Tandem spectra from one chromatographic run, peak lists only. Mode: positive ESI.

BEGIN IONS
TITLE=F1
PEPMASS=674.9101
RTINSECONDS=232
569.336 9
525.309 19
481.280 27
437.253 32
393.224 26
349.196 23
331.187 12
305.168 23
287.160 13
261.142 16
243.132 12
239.159 9
217.113 10
199.103 9
177.119 43
155.076 15
137.064 10
133.090 100
131.075 9
111.047 11
89.063 66
87.047 14
END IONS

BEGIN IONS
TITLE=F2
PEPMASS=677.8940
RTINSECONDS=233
677.894 100
676.385 5
675.888 9
675.386 27
674.885 59
674.383 59
653.364 2
569.336 4
525.308 8
482.283 3
481.280 11
438.257 2
437.252 11
393.225 9
349.196 8
305.168 7
261.141 6
217.113 3
177.118 5
133.090 14
89.063 9
87.048 2
END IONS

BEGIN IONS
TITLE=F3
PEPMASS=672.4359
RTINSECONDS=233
569.336 12
525.309 26
481.280 34
437.252 37
393.225 29
375.216 9
349.197 28
331.188 11
305.169 23
287.160 14
283.185 9
261.141 17
243.132 12
221.147 9
217.113 10
199.103 11
177.119 38
175.103 9
155.076 13
133.091 100
89.063 57
87.047 16
END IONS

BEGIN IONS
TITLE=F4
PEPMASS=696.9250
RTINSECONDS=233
569.336 10
525.309 17
481.281 25
437.251 26
393.224 21
375.215 10
349.198 21
331.188 11
305.169 16
287.160 12
283.186 9
261.141 15
243.132 10
239.157 10
199.103 10
177.119 40
155.076 13
137.064 9
133.091 100
131.075 9
89.063 58
87.047 10
END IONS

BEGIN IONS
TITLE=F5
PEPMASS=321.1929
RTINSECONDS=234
303.183 3
275.185 7
261.169 6
233.173 10
196.104 28
194.089 6
179.095 4
178.093 39
169.112 5
168.108 75
166.092 6
151.101 9
150.097 100
148.081 8
137.084 6
136.080 75
134.101 6
126.096 32
122.101 4
109.089 5
108.084 76
83.089 17
END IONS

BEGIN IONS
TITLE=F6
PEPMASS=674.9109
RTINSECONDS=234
569.336 13
525.309 21
481.280 29
437.254 29
393.224 21
349.197 19
331.188 8
305.169 16
287.160 11
283.186 9
261.141 13
243.131 9
239.158 9
199.103 8
177.119 37
155.076 12
137.065 8
133.091 100
131.076 9
111.047 9
89.063 57
87.047 14
END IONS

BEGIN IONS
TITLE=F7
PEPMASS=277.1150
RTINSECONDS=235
277.115 100
275.188 10
259.095 6
252.971 7
241.081 6
234.960 25
229.075 11
225.052 22
216.950 6
209.080 6
207.041 28
189.028 6
150.098 13
149.026 5
146.101 6
129.075 6
123.085 6
108.086 6
107.053 10
105.073 6
95.089 6
91.058 5
END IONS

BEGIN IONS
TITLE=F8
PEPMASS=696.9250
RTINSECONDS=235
569.336 11
525.309 21
481.281 30
437.253 28
393.225 23
375.214 9
349.197 20
331.188 10
305.169 21
287.159 12
283.186 9
261.141 14
243.131 9
217.113 8
199.104 10
177.119 39
155.076 11
133.091 100
131.075 9
111.048 9
89.063 56
87.047 13
END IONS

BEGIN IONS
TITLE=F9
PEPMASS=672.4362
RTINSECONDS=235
569.337 15
525.307 25
481.281 31
437.252 29
393.225 27
377.154 11
349.197 23
331.189 10
305.169 15
287.159 11
261.141 12
243.132 10
239.157 10
181.055 12
180.109 14
177.119 37
155.076 13
137.064 10
133.090 100
111.048 12
89.063 68
87.047 21
END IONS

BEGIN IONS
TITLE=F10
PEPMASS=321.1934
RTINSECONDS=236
319.166 3
303.179 3
285.171 2
275.186 8
261.170 6
233.174 10
197.108 3
196.105 27
179.095 4
178.093 36
169.112 6
168.108 73
151.100 9
150.097 100
137.084 6
136.081 73
134.101 5
126.096 38
122.101 4
109.088 6
108.085 83
83.089 18
END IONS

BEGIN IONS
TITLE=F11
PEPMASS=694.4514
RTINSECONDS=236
569.337 19
525.310 27
481.282 40
437.253 37
393.225 29
375.213 11
349.197 26
331.188 9
305.169 20
287.160 12
283.187 10
261.141 16
243.133 10
239.158 9
217.112 9
199.104 9
177.119 39
155.076 11
137.065 9
133.091 100
89.063 62
87.047 16
END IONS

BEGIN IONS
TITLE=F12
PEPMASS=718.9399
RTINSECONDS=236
569.336 12
525.309 23
481.282 27
437.253 23
393.225 22
375.216 9
349.197 21
331.187 10
305.169 17
287.160 10
283.186 9
261.141 13
243.131 8
221.147 8
199.104 9
177.119 41
175.103 8
155.076 12
133.091 100
111.048 8
89.063 53
87.047 12
END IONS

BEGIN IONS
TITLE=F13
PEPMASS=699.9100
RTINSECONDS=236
699.909 100
698.398 4
697.902 8
697.401 22
696.900 46
696.398 44
613.365 4
569.335 8
526.312 3
525.308 11
481.281 16
437.253 15
393.225 10
349.197 9
305.170 7
261.142 6
180.109 3
177.119 10
155.076 3
133.091 30
89.063 18
87.047 5
END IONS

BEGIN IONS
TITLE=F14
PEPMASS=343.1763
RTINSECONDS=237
343.178 100
341.277 17
323.087 41
305.074 19
277.105 17
216.205 11
202.225 30
188.172 45
167.113 14
163.081 63
159.125 12
149.103 11
147.122 13
147.087 12
145.107 16
137.101 12
137.066 12
133.104 12
123.084 12
105.073 20
105.038 66
95.089 15
END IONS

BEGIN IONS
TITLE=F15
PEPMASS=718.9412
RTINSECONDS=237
569.338 16
525.311 27
481.282 28
437.254 29
393.227 23
375.216 8
349.198 20
331.188 10
305.170 18
287.160 10
283.187 8
261.141 11
243.133 9
239.159 9
199.104 8
177.120 43
175.103 8
155.076 10
133.091 100
131.075 8
89.063 64
87.047 16
END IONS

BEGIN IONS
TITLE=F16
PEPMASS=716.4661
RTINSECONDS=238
613.367 11
569.338 18
525.310 32
481.282 34
437.253 32
393.225 26
375.216 9
349.198 24
331.189 10
305.170 20
287.160 12
283.186 9
261.142 12
243.132 9
221.147 10
199.105 8
177.119 41
155.076 11
133.091 100
111.048 8
89.063 58
87.048 14
END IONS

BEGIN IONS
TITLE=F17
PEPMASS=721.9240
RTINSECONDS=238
721.924 100
720.414 4
719.918 8
719.417 21
718.916 45
718.414 40
613.367 4
569.337 8
526.313 4
525.311 13
482.286 3
481.282 15
437.254 13
393.226 10
349.199 9
305.170 8
261.141 5
217.114 3
177.119 9
133.091 23
89.063 13
87.048 4
END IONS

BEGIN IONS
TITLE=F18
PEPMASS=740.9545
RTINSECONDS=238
569.338 14
525.310 20
481.282 23
437.254 23
393.226 18
375.216 9
349.197 17
331.188 9
305.170 16
287.161 11
283.188 8
261.142 12
243.132 9
239.159 8
221.147 9
199.104 8
177.119 41
175.104 8
155.076 10
133.091 100
89.063 48
87.047 11
END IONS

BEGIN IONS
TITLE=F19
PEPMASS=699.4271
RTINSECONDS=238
697.901 11
697.398 27
696.901 51
696.398 76
613.364 9
569.342 15
525.309 26
482.289 10
481.279 22
437.253 14
393.227 16
375.212 10
349.198 18
305.171 10
180.109 16
177.119 37
155.078 13
133.091 100
131.074 9
111.049 10
89.063 59
87.048 20
END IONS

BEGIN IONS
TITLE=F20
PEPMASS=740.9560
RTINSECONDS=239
613.366 8
569.338 18
525.310 25
481.283 27
437.254 23
393.226 21
375.217 8
349.198 19
331.189 9
305.170 15
287.161 10
283.186 9
261.141 10
243.132 8
221.147 8
199.105 8
177.119 39
155.077 10
133.091 100
131.075 9
89.063 59
87.047 14
END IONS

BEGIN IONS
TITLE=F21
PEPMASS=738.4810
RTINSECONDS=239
613.366 12
569.338 21
525.311 27
481.282 34
437.254 27
393.225 22
375.216 9
349.198 21
331.189 10
305.170 16
287.160 11
283.187 8
261.142 11
243.133 9
221.148 10
177.119 43
175.104 9
155.076 10
133.091 100
131.075 9
89.063 57
87.048 12
END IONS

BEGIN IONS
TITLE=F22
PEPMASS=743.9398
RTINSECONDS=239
743.939 100
742.429 5
741.934 8
741.431 21
740.930 41
740.428 38
613.367 5
570.341 3
569.338 10
526.313 4
525.311 13
482.287 3
481.282 13
437.254 11
393.227 10
349.198 9
305.170 7
261.142 5
177.119 9
133.091 23
89.063 14
87.047 3
END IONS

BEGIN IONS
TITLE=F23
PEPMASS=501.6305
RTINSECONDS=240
499.323 33
482.286 24
481.283 93
438.256 20
437.255 79
393.226 59
349.197 44
321.137 15
305.169 34
296.275 16
277.107 32
261.140 26
251.090 27
233.083 15
217.113 19
207.061 17
184.140 19
180.109 39
177.120 32
133.091 78
89.063 100
87.047 19
END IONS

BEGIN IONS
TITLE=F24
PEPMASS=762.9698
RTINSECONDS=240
613.366 8
569.338 16
525.310 22
481.282 23
437.254 20
393.226 21
375.216 9
349.197 17
331.189 9
305.170 15
287.161 10
283.187 9
261.143 10
243.133 9
221.147 9
199.105 8
177.119 42
175.103 9
155.076 10
133.091 100
89.063 55
87.047 12
END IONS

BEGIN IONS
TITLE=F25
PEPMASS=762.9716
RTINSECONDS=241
613.365 9
569.339 18
525.311 24
481.283 24
437.255 20
419.246 8
393.227 16
349.198 16
331.188 10
327.215 8
305.170 12
287.161 9
283.188 8
261.143 9
243.132 8
221.148 9
177.120 44
155.077 9
133.091 100
131.076 8
89.063 48
87.047 12
END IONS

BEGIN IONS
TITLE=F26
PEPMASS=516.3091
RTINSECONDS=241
514.297 16
482.284 24
481.282 100
438.255 18
437.254 93
398.359 18
393.225 58
349.198 46
305.170 35
277.108 26
261.141 23
251.093 18
233.081 17
217.113 17
180.110 26
177.119 32
137.064 15
133.091 96
111.048 19
89.063 90
87.048 25
END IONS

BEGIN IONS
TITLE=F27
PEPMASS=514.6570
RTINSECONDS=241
512.317 14
482.286 22
481.284 90
438.260 16
437.255 77
414.357 21
393.225 46
349.198 41
305.169 34
277.108 19
261.141 27
251.089 16
233.082 17
217.113 18
180.109 24
177.119 29
155.077 15
137.065 22
133.091 96
111.048 18
89.064 100
87.048 22
END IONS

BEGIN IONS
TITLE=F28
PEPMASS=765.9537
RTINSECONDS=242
765.954 100
764.442 4
763.948 6
763.447 18
762.945 34
762.443 31
657.395 4
613.368 6
569.339 11
526.313 4
525.311 14
482.286 4
481.282 15
437.254 12
393.225 9
349.199 9
305.170 6
261.142 4
177.119 11
133.091 26
89.063 15
87.047 5
END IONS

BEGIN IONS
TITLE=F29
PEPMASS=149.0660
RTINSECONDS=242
149.065 17
106.041 5
105.040 100
96.056 4
95.052 28
77.041 15
END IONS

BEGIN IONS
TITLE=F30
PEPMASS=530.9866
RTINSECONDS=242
526.315 16
525.312 83
482.287 25
481.284 100
438.259 18
437.256 84
394.230 12
393.227 65
349.199 47
305.170 36
277.109 17
261.143 29
251.091 14
217.114 19
180.110 26
177.119 34
175.131 15
137.066 12
133.092 97
113.065 11
89.064 92
87.048 28
END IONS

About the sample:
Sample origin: Homo sapiens
MS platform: impact
Preparation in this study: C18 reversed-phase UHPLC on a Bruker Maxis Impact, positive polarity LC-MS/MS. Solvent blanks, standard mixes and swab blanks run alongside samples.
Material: Urine
Method: C18 RP-UHPLC, positive mode, Bruker Maxis Impact
Study: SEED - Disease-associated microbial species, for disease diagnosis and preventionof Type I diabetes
